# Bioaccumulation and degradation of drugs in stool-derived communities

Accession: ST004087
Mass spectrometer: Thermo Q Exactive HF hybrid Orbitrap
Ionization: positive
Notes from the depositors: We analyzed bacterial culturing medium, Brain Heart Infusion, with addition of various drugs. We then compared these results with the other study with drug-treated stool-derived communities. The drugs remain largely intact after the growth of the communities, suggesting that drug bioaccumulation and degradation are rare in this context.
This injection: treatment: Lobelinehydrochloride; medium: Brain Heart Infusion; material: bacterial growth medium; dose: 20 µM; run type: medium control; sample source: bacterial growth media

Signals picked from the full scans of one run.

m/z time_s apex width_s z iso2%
369.729 172 4.1e5 2 - -
103.123 172 4.1e5 2 - -
452.251 172 4.0e5 4 - -
473.309 172 4.0e5 4 - -
340.223 172 3.2e5 2 - -
405.198 173 3.1e6 3 1 13
661.331 173 2.5e6 2 3 -
416.214 173 2.5e6 2 1 -
600.299 173 2.3e6 2 1 -
418.266 173 1.6e6 3 1 -
398.204 173 1.4e6 3 - -
724.315 173 1.2e6 2 1 -
267.101 173 9.0e5 2 - -
300.167 173 7.5e5 2 - -
352.727 173 6.5e5 2 - -
414.210 173 5.9e5 2 - -
278.676 173 4.5e5 3 - -
515.319 173 4.0e5 2 - -
147.113 173 3.6e5 4 - -
414.271 173 3.5e6 3 1 -
443.743 173 3.3e6 2 2 -
185.129 173 3.1e6 3 2 -
373.245 173 2.4e6 3 - -
294.167 173 2.1e6 2 - -
187.126 173 1.6e6 3 - -
147.587 173 1.0e6 2 - -
384.188 173 9.9e5 4 - -
626.387 173 7.9e5 2 - -
250.166 173 7.0e5 2 - -
421.193 173 5.7e5 2 - -
369.250 173 4.1e6 2 1 -
357.250 173 3.8e6 2 1 -
549.303 173 3.7e6 2 1 -
179.128 173 3.4e6 2 2 -
375.224 173 3.0e6 7 1 -
375.235 173 2.8e6 3 1 -
360.687 173 2.3e6 3 2 -
400.256 173 1.6e6 2 - -
617.651 173 1.6e6 2 3 -
343.234 173 1.3e6 4 - -
383.204 173 1.3e6 4 - -
416.262 173 1.3e6 6 - -
111.559 173 1.2e6 2 - -
546.240 173 1.2e6 2 1 -
435.209 173 1.1e6 4 - -
589.283 173 9.7e5 2 - -
198.087 173 9.3e5 4 - -
425.725 173 9.0e5 2 2 -
521.276 173 8.2e5 2 - -
111.562 173 8.2e5 2 - -
489.231 173 7.9e5 5 - -
349.190 173 6.4e5 2 - -
422.736 173 6.0e5 2 - -
61.545 173 5.6e5 3 - -
68.546 173 5.6e5 2 - -
499.300 173 5.6e5 2 - -
474.267 173 5.6e5 4 - -
460.276 173 5.6e5 2 - -
247.178 173 5.2e5 2 - -
297.192 173 4.9e5 2 - -
229.155 173 4.5e5 2 - -
61.546 173 4.0e5 3 - -
68.547 173 3.8e5 2 - -
331.209 174 4.3e6 2 1 -
205.082 174 4.0e6 4 1 -
189.135 174 3.1e6 2 - -
402.246 174 2.7e6 4 1 -
382.686 174 2.5e6 2 2 -
422.250 174 2.2e6 3 1 -
180.087 174 2.1e6 2 - -
275.155 174 1.8e6 2 - -
348.140 174 1.8e6 2 - -
345.177 174 1.8e6 2 - -
312.167 174 1.6e6 2 - -
388.256 174 1.6e6 6 - -
490.215 174 1.3e6 4 1 -
462.220 174 1.1e6 3 - -
504.249 174 1.1e6 2 - -
412.219 174 1.1e6 2 - -
413.763 174 9.9e5 2 - -
764.364 174 8.8e5 2 - -
225.124 174 6.8e5 2 - -
318.677 174 6.8e5 2 - -
257.161 174 6.5e5 2 - -
476.162 174 6.3e5 2 - -
548.292 174 6.2e5 2 - -
475.288 174 6.1e5 2 - -
612.372 174 6.0e5 2 - -
370.172 174 6.0e5 2 - -
386.204 174 5.7e5 3 - -
547.292 174 5.6e5 3 - -
224.139 174 5.0e5 4 - -
224.623 174 5.0e5 2 - -
609.305 174 4.7e5 2 - -
318.203 174 4.7e5 4 - -
172.121 174 4.6e5 4 - -
275.135 174 4.4e5 3 - -
263.635 174 4.4e5 3 - -
401.727 174 4.2e5 2 - -
489.778 174 4.0e5 2 - -
402.198 174 4.0e5 6 - -
456.233 174 4.0e5 2 - -
346.209 174 3.8e5 3 - -
295.096 174 3.2e5 2 - -
338.182 174 4.1e6 2 1 -
163.071 174 3.0e6 2 - -
631.276 174 1.5e6 2 1 -
188.139 174 8.7e5 2 - -
545.256 174 8.3e5 2 - -
455.225 174 8.0e5 4 - -
522.267 174 7.4e5 3 - -
802.447 174 7.3e5 3 - -
323.145 174 6.1e5 3 - -
363.201 174 4.8e5 2 - -
306.690 174 4.5e5 3 - -
365.182 174 3.3e5 3 - -
328.106 174 3.7e6 2 - -
373.172 174 2.8e6 2 - -
74.024 174 2.2e6 2 - -
201.087 174 1.4e6 2 - -
405.711 174 1.3e6 2 2 -
485.772 174 7.4e5 2 2 -
368.697 174 7.0e5 2 - -
187.071 174 6.6e5 4 - -
406.182 174 5.9e5 3 - -
523.225 174 5.6e5 2 - -
304.651 174 4.7e5 3 - -
240.098 174 4.2e5 3 - -
350.156 174 4.0e5 2 - -
157.108 175 4.5e6 2 2 -
310.176 175 4.3e6 2 1 -
259.140 175 3.5e6 3 1 -
282.118 175 2.9e6 2 - -
204.098 175 2.8e6 2 - -
178.071 175 2.4e6 2 - -
133.584 175 2.3e6 2 - -
192.087 175 2.2e6 2 - -
220.082 175 2.0e6 2 - -
561.251 175 1.4e6 2 - -
408.209 175 1.1e6 2 - -
238.092 175 1.0e6 3 - -
112.051 175 9.1e5 2 - -
306.130 175 8.2e5 4 - -
411.162 175 7.7e5 2 - -
389.215 175 7.7e5 3 - -
388.183 175 6.7e5 2 - -
590.299 175 6.1e5 2 2 -
544.773 175 6.1e5 2 - -
283.152 175 5.9e5 2 - -
317.146 175 5.6e5 3 - -
546.288 175 5.5e5 3 - -
222.097 175 5.4e5 2 - -
294.155 175 4.9e5 3 - -
336.691 175 4.6e5 2 - -
886.414 175 4.1e5 2 - -
449.188 175 4.1e5 3 - -
597.307 175 3.9e5 2 - -
280.139 175 3.8e5 2 - -
353.212 175 3.8e5 2 - -
185.116 175 3.7e5 2 - -
176.092 175 3.5e5 2 - -
295.114 175 4.1e6 2 1 -
305.146 175 3.7e6 2 - -
303.203 175 3.7e6 3 1 -
324.059 175 3.1e6 2 - -
262.104 175 2.5e6 2 - -
161.129 175 2.3e6 2 - -
250.092 175 2.1e6 2 - -
374.240 175 2.1e6 6 - -
403.230 175 1.5e6 9 - -
231.098 175 1.5e6 4 - -
274.104 175 1.4e6 2 - -
259.093 175 1.3e6 2 - -
253.085 175 1.0e6 2 - -
292.103 175 1.0e6 2 - -
309.129 175 9.9e5 2 - -
348.233 175 8.8e5 4 - -
378.151 175 8.8e5 2 - -
435.173 175 7.5e5 2 - -
432.245 175 7.5e5 8 - -
556.299 175 7.1e5 4 2 -
344.201 175 6.8e5 2 - -
264.119 175 6.7e5 2 - -
347.156 175 5.9e5 5 - -
265.195 175 5.6e5 3 - -
349.172 175 4.8e5 2 - -
190.107 175 4.8e5 2 - -
324.167 175 4.7e5 4 - -
390.921 175 4.7e5 2 - -
392.166 175 4.6e5 2 - -
279.119 175 4.6e5 2 - -
353.156 175 4.5e5 2 - -
633.345 175 4.4e5 3 - -
125.071 175 4.4e5 9 - -
555.205 175 4.4e5 2 - -
445.277 175 3.8e5 2 - -
634.354 175 3.4e5 2 - -
253.130 176 4.5e6 3 1 -
143.105 176 4.5e6 2 - -
136.590 176 3.5e6 2 - -
